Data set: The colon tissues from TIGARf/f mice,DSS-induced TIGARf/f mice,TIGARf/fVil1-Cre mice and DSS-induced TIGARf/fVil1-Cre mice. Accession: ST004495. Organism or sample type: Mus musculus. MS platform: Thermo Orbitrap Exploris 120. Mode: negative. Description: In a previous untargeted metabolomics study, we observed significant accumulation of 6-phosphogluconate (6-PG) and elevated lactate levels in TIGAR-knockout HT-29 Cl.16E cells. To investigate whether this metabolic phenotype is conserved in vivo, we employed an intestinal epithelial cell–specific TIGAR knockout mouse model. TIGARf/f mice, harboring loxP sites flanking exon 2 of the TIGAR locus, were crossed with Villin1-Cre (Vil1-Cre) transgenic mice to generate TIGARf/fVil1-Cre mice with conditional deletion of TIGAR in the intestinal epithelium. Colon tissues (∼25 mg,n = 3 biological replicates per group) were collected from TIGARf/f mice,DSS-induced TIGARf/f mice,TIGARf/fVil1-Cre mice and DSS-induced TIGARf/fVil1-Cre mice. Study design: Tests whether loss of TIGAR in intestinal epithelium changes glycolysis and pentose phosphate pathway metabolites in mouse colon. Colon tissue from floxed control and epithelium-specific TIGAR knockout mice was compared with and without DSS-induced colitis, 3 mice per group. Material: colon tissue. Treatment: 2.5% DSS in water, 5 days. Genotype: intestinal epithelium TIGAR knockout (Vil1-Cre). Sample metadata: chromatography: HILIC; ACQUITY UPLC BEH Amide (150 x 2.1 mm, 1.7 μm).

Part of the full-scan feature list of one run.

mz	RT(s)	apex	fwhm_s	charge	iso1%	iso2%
148.040	183	2.2e5	21	-	-	-
368.241	183	2.1e5	10	-	-	-
828.612	183	1.9e5	4	1	53	-
195.811	184	1.8e5	12	-	-	-
186.077	184	1.8e5	7	-	-	-
149.987	184	1.7e5	7	-	-	-
287.045	184	2.5e5	12	-	-	-
158.061	184	2.1e5	15	-	-	-
203.023	184	3.9e5	110	-	-	-
142.087	184	3.1e5	13	-	-	-
173.036	184	1.6e5	13	-	-	-
116.929	185	1.3e6	16	-	-	-
825.576	185	8.4e5	3	1	43	-
924.594	185	7.6e5	4	1	43	28
214.033	185	3.5e5	12	-	-	-
93.622	185	2.3e5	3	-	-	-
815.518	185	2.0e5	5	-	-	-
927.564	185	1.6e5	6	1	62	-
900.542	185	1.5e5	6	-	-	-
845.564	185	1.2e6	4	1	48	28
190.986	185	2.0e5	64	-	-	-
812.544	185	9.0e5	4	1	52	-
818.539	185	7.1e5	7	-	-	-
213.926	185	1.7e5	31	-	-	-
312.962	186	1.7e5	9	-	-	-
828.572	186	2.9e5	4	-	-	-
762.505	186	3.6e5	3	1	55	-
802.598	186	1.8e5	4	1	53	-
112.040	187	6.1e5	5	-	-	-
202.018	187	5.8e5	5	-	-	-
772.528	187	3.9e5	3	-	-	-
167.837	187	2.2e5	29	-	-	-
180.016	187	1.8e5	3	-	-	-
415.114	187	1.7e5	7	-	-	-
797.545	187	3.9e5	4	1	48	-
896.563	187	3.4e5	4	1	49	-
790.515	187	3.3e5	4	-	-	-
770.513	187	2.1e5	3	-	-	-
904.525	187	1.5e5	4	1	70	-
799.560	188	1.1e6	3	1	55	-
